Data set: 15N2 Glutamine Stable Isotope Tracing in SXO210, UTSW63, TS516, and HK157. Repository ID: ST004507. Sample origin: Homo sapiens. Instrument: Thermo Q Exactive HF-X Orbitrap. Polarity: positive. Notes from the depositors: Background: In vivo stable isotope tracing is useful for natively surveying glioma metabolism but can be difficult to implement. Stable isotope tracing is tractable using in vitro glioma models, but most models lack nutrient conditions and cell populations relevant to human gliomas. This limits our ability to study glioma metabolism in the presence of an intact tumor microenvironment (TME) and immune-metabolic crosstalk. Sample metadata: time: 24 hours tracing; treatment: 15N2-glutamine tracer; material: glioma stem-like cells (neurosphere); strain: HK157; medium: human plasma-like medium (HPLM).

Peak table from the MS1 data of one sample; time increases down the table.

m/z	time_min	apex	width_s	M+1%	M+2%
173.078	2.87	2.6e4	23	-	-
194.154	2.87	2.4e4	34	-	-
718.572	2.87	2.1e4	13	-	-
88.050	2.89	3.6e5	106	-	-
262.864	2.89	3.1e4	49	-	-
137.046	2.89	3.0e4	44	-	-
212.037	2.89	2.9e4	99	-	-
193.133	2.89	2.8e4	50	-	-
227.194	2.89	2.7e4	16	-	-
94.065	2.89	2.4e4	12	-	-
231.056	2.91	4.1e4	43	-	-
131.118	2.93	3.8e4	41	-	-
123.084	2.93	2.6e4	14	-	-
190.053	2.93	2.3e4	7	-	-
105.042	2.95	8.4e4	22	-	-
124.076	2.95	4.1e4	26	-	-
242.284	2.95	3.5e4	77	-	-
262.110	2.95	3.1e4	33	-	-
231.129	2.95	3.0e4	18	-	-
98.984	2.95	2.6e4	8	-	-
212.153	2.95	2.6e4	26	-	-
238.092	2.95	2.3e4	25	-	-
159.113	2.95	2.3e4	46	-	-
123.080	2.95	2.2e4	7	-	-
767.539	2.95	2.1e4	12	-	-
106.086	2.97	7.2e4	25	-	-
356.066	2.97	7.1e4	7	-	-
113.115	2.97	6.2e4	13	-	-
129.102	2.97	3.8e4	55	-	-
105.070	2.97	3.3e4	20	-	-
98.060	2.97	3.3e4	14	-	-
139.112	2.97	3.1e4	61	-	-
166.086	2.97	3.0e4	15	-	-
132.077	2.97	3.0e4	13	-	-
96.081	2.97	2.8e4	11	-	-
212.039	2.97	2.8e4	5	-	-
98.071	2.97	2.7e4	33	-	-
213.094	2.97	2.5e4	83	-	-
99.092	2.97	2.5e4	9	-	-
258.279	2.97	2.5e4	49	-	-
224.838	2.99	5.6e4	28	-	-
156.077	2.99	2.6e4	14	-	-
375.162	2.99	2.4e4	6	-	-
742.535	2.99	2.2e4	14	-	-
263.096	3.01	5.4e4	46	-	-
257.999	3.01	3.9e4	56	-	-
136.112	3.01	3.1e4	48	-	-
255.207	3.01	2.6e4	7	-	-
167.154	3.03	2.5e4	78	-	-
133.101	3.03	2.5e4	35	-	-
179.063	3.03	2.2e4	18	-	-
73.040	3.04	4.4e4	12	-	-
212.089	3.04	3.4e4	39	-	-
156.138	3.04	2.7e4	13	-	-
228.268	3.04	2.7e4	40	-	-
113.059	3.04	2.7e4	61	-	-
208.021	3.04	2.6e4	40	-	-
247.946	3.04	2.5e4	46	-	-
231.069	3.06	4.7e4	61	-	-
224.908	3.06	4.7e4	40	-	-
318.300	3.06	3.1e4	28	-	-
230.989	3.06	2.5e4	25	-	-
147.076	3.06	2.3e4	34	-	-
806.567	3.06	2.3e4	7	-	-
232.065	3.08	2.4e5	205	-	-
198.079	3.08	1.1e5	26	-	-
103.086	3.08	5.9e4	101	-	-
140.107	3.08	3.8e4	39	-	-
123.092	3.08	2.2e4	12	-	-
762.596	3.10	5.3e4	9	-	-
83.046	3.10	2.3e4	58	-	-
110.060	3.10	2.2e4	101	-	-
838.558	3.12	2.1e4	26	-	-
200.968	3.14	2.9e4	25	-	-
232.059	3.16	5.0e4	49	-	-
211.137	3.16	3.5e4	23	-	-
523.245	3.16	3.2e4	102	-	-
421.172	3.16	3.0e4	43	-	-
240.882	3.16	2.7e4	28	-	-
214.099	3.16	2.5e4	48	-	-
158.173	3.16	2.5e4	35	-	-
143.118	3.16	2.2e4	25	-	-
225.051	3.18	1.8e5	134	-	-
365.206	3.18	3.1e4	23	-	-
236.035	3.18	2.7e4	20	-	-
744.588	3.18	2.1e4	44	-	-
139.050	3.18	2.1e4	25	-	-
387.136	3.18	2.1e4	53	-	-
419.269	3.20	6.2e4	21	-	-
90.074	3.22	3.7e4	95	-	-
262.936	3.22	2.9e4	13	-	-
225.962	3.22	2.2e4	20	-	-
247.033	3.24	2.5e4	63	-	-
289.947	3.26	4.0e4	40	-	-
212.101	3.26	3.7e4	37	-	-
230.997	3.26	3.2e4	96	-	-
232.953	3.26	2.3e4	26	-	-
438.378	3.26	2.3e4	30	-	-
393.285	3.26	2.2e4	35	-	-
227.194	3.26	2.2e4	12	-	-
139.914	3.28	1.7e5	129	-	-
192.138	3.28	3.3e4	21	-	-
182.190	3.28	3.1e4	55	-	-
119.085	3.28	2.3e4	29	-	-
170.128	3.30	3.7e5	51	-	-
284.989	3.30	3.7e4	61	-	-
354.284	3.30	3.3e4	124	-	-
115.086	3.30	2.8e4	22	-	-
707.540	3.30	2.8e4	33	-	-
142.110	3.30	2.7e4	33	-	-
731.540	3.30	2.7e4	25	-	-
160.097	3.30	2.5e4	15	-	-
190.126	3.30	2.3e4	8	-	-
197.967	3.32	7.3e4	123	-	-
231.056	3.32	3.9e4	27	-	-
114.894	3.32	3.8e4	44	-	-
100.039	3.32	2.7e4	21	-	-
300.963	3.32	2.6e4	63	-	-
153.091	3.32	2.1e4	20	-	-
118.065	3.34	4.6e4	20	-	-
123.092	3.34	3.1e4	7	-	-
377.262	3.34	2.1e4	25	-	-
73.040	3.36	2.5e4	11	-	-
424.281	3.36	2.2e4	41	-	-
482.235	3.36	2.1e4	49	-	-
204.051	3.38	5.7e4	68	-	-
809.586	3.38	2.6e4	40	-	-
254.222	3.38	2.6e4	22	-	-
98.071	3.38	2.5e4	34	-	-
172.975	3.38	2.4e4	30	-	-
142.123	3.38	2.4e4	9	-	-
204.138	3.38	2.2e4	18	-	-
288.253	3.38	2.2e4	23	-	-
118.061	3.40	2.1e5	67	-	-
235.080	3.40	3.2e4	18	-	-
250.987	3.40	2.9e4	27	-	-
141.983	3.40	2.4e4	42	-	-
246.242	3.40	2.3e4	53	-	-
83.075	3.40	2.1e4	12	-	-
130.187	3.40	2.1e4	133	-	-
108.081	3.41	5.2e4	55	-	-
116.107	3.41	3.5e4	20	-	-
482.404	3.41	2.3e4	42	-	-
194.154	3.41	2.1e4	26	-	-
99.055	3.43	2.1e5	156	-	-
75.044	3.45	3.4e4	11	-	-
212.039	3.45	2.7e4	19	-	-
117.066	3.45	2.1e4	30	-	-
122.096	3.47	2.1e5	57	-	-
252.109	3.47	1.1e5	36	-	-
164.091	3.47	5.9e4	21	-	-
75.068	3.47	3.7e4	12	-	-
236.017	3.47	2.9e4	62	-	-
103.131	3.47	2.5e4	25	-	-
226.055	3.47	2.3e4	39	-	-
276.195	3.47	2.3e4	21	-	-
744.588	3.47	2.2e4	20	-	-
100.039	3.47	2.2e4	13	-	-
227.183	3.47	2.1e4	21	-	-
123.079	3.49	5.8e4	64	-	-
146.081	3.49	3.9e4	27	-	-
224.838	3.49	3.8e4	30	-	-
231.068	3.49	3.3e4	41	-	-
207.159	3.49	3.1e4	104	-	-
213.159	3.49	3.1e4	52	-	-
297.082	3.49	2.7e4	7	-	-
141.913	3.49	2.5e4	20	-	-
431.128	3.49	2.3e4	8	-	-
344.227	3.49	2.2e4	22	-	-
93.070	3.49	2.1e4	11	-	-
227.211	3.49	2.1e4	23	-	-
160.097	3.49	2.1e4	9	-	-
322.077	3.49	2.1e4	5	-	-
202.216	3.51	2.6e4	34	-	-
98.984	3.51	2.3e4	40	-	-
240.268	3.51	2.3e4	7	-	-
246.962	3.53	3.7e4	75	-	-
218.154	3.53	2.5e4	37	-	-
284.331	3.53	2.2e4	16	-	-
214.035	3.55	5.4e4	50	-	-
215.125	3.55	3.0e4	40	-	-
263.920	3.57	2.2e4	29	-	-
173.078	3.59	3.2e4	30	-	-
155.081	3.59	2.6e4	30	-	-
131.081	3.61	2.7e5	117	-	-
112.895	3.61	2.4e5	176	-	-
76.059	3.61	4.9e4	63	-	-
127.061	3.61	4.5e4	87	-	-
75.067	3.61	4.1e4	25	-	-
231.128	3.61	3.2e4	105	-	-
212.101	3.61	3.1e4	39	-	-
178.986	3.61	2.5e4	35	-	-
212.152	3.61	2.4e4	19	-	-
157.170	3.63	2.1e5	140	-	-
116.143	3.63	7.1e4	62	-	-
169.037	3.63	5.9e4	55	-	-
230.989	3.63	2.6e4	16	-	-
275.277	3.63	2.3e4	27	-	-
415.154	3.63	2.2e4	9	-	-
239.138	3.65	2.2e4	7	-	-
